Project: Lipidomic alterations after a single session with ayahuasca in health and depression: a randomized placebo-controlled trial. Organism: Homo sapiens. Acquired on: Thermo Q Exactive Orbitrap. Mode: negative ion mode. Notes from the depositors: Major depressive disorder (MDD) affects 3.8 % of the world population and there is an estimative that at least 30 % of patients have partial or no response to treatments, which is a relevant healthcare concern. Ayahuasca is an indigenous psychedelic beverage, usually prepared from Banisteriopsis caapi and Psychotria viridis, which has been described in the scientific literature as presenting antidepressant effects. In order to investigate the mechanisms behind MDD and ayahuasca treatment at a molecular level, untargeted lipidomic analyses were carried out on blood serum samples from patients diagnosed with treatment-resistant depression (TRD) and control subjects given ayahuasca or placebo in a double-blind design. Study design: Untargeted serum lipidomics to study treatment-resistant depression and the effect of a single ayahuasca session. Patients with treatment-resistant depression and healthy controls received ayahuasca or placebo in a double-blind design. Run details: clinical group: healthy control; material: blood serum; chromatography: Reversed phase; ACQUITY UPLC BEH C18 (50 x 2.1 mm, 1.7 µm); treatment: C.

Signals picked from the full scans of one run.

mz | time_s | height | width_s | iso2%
213.0768 | 4 | 8.4e4 | 33 | -
126.9956 | 5 | 1.0e5 | 10 | -
284.9681 | 5 | 6.8e4 | 7 | -
271.1912 | 5 | 6.8e4 | 4 | -
160.8419 | 6 | 9.1e4 | 5 | -
330.8416 | 7 | 1.3e5 | 4 | -
163.0611 | 7 | 8.1e4 | 7 | -
578.1267 | 7 | 7.4e4 | 4 | -
369.3004 | 7 | 7.0e4 | 14 | -
163.0247 | 8 | 2.1e5 | 9 | -
579.5348 | 8 | 1.3e5 | 4 | -
323.0208 | 8 | 9.1e4 | 13 | -
132.9543 | 8 | 7.6e4 | 10 | -
330.8922 | 8 | 2.8e5 | 8 | -
418.9076 | 8 | 2.6e5 | 4 | -
191.0197 | 8 | 2.1e5 | 7 | -
504.8569 | 8 | 2.0e5 | 7 | -
262.9532 | 8 | 1.6e5 | 5 | -
210.9209 | 8 | 1.2e5 | 10 | -
591.1417 | 8 | 1.2e5 | 9 | -
340.9303 | 9 | 3.1e5 | 7 | -
174.9374 | 9 | 2.7e5 | 7 | -
216.9092 | 9 | 2.5e5 | 7 | -
297.2798 | 9 | 1.2e5 | 6 | -
208.9447 | 10 | 2.7e5 | 8 | -
174.9469 | 10 | 1.9e5 | 19 | -
312.8903 | 10 | 1.1e5 | 5 | -
842.5905 | 10 | 9.5e4 | 13 | -
287.1137 | 10 | 8.0e4 | 8 | -
218.9630 | 10 | 7.5e4 | 7 | -
153.0556 | 10 | 6.8e4 | 6 | -
212.8346 | 11 | 2.0e5 | 15 | -
334.8634 | 11 | 1.5e5 | 15 | -
127.8973 | 11 | 1.3e5 | 14 | -
272.9220 | 11 | 1.3e5 | 12 | -
113.0608 | 11 | 1.0e5 | 20 | -
210.9224 | 11 | 9.9e4 | 5 | -
137.0607 | 11 | 7.4e4 | 5 | -
223.7982 | 11 | 2.3e5 | 11 | -
412.8406 | 11 | 2.0e5 | 6 | -
116.9345 | 11 | 1.2e5 | 37 | -
233.1028 | 11 | 9.8e4 | 6 | -
216.8301 | 11 | 9.2e4 | 11 | -
199.0068 | 11 | 8.9e4 | 11 | -
214.8326 | 12 | 2.4e5 | 9 | -
312.7310 | 12 | 1.1e5 | 9 | -
187.0247 | 12 | 9.7e4 | 10 | -
405.2853 | 12 | 7.1e4 | 7 | -
154.9187 | 12 | 7.0e4 | 8 | -
155.1076 | 13 | 8.4e4 | 15 | -
564.9944 | 13 | 8.3e4 | 12 | -
417.3219 | 13 | 7.4e4 | 6 | -
410.8353 | 13 | 7.3e4 | 7 | -
311.2954 | 13 | 1.0e5 | 13 | -
187.1339 | 13 | 9.6e4 | 20 | -
255.1241 | 13 | 8.1e4 | 6 | -
377.0034 | 13 | 7.8e4 | 30 | -
147.9465 | 14 | 1.1e5 | 28 | -
353.8564 | 14 | 9.2e4 | 7 | -
431.2283 | 14 | 8.4e4 | 9 | -
117.9287 | 14 | 8.3e4 | 11 | -
550.8591 | 14 | 7.5e4 | 4 | -
286.8986 | 15 | 1.3e5 | 9 | -
192.9112 | 15 | 1.1e5 | 14 | -
241.0720 | 15 | 1.1e5 | 12 | -
387.2020 | 15 | 7.1e4 | 4 | -
286.7830 | 15 | 6.9e4 | 4 | -
113.0244 | 15 | 6.7e4 | 5 | -
195.9058 | 16 | 3.6e5 | 14 | -
136.8916 | 16 | 2.0e5 | 16 | -
286.9285 | 16 | 1.9e5 | 17 | -
369.8822 | 16 | 1.0e5 | 9 | -
250.9351 | 16 | 8.9e4 | 13 | -
141.0542 | 16 | 7.9e4 | 4 | -
522.8406 | 16 | 2.9e5 | 18 | -
125.8998 | 16 | 2.3e5 | 4 | -
337.8931 | 16 | 1.8e5 | 17 | -
286.9250 | 16 | 1.8e5 | 15 | -
388.8793 | 16 | 9.7e4 | 18 | -
145.0869 | 16 | 7.5e4 | 9 | -
233.0189 | 16 | 6.7e4 | 6 | -
412.8243 | 17 | 2.6e5 | 25 | -
283.1915 | 17 | 1.2e5 | 29 | -
116.0798 | 17 | 8.5e4 | 23 | -
364.8767 | 17 | 7.4e4 | 5 | -
225.1132 | 18 | 8.0e4 | 11 | -
169.0506 | 18 | 7.8e4 | 9 | -
303.1446 | 18 | 7.6e4 | 15 | -
261.1342 | 18 | 7.2e4 | 7 | -
331.9556 | 18 | 7.2e4 | 7 | -
315.1810 | 18 | 7.0e4 | 8 | -
450.8432 | 19 | 1.4e5 | 15 | -
415.8704 | 19 | 8.1e4 | 16 | -
343.1761 | 19 | 7.3e4 | 16 | -
349.8750 | 19 | 2.2e5 | 19 | -
350.8605 | 19 | 2.0e5 | 15 | -
598.8205 | 19 | 1.3e5 | 20 | -
410.8171 | 19 | 9.5e4 | 15 | -
199.0527 | 19 | 9.3e4 | 21 | -
333.1553 | 19 | 7.9e4 | 14 | -
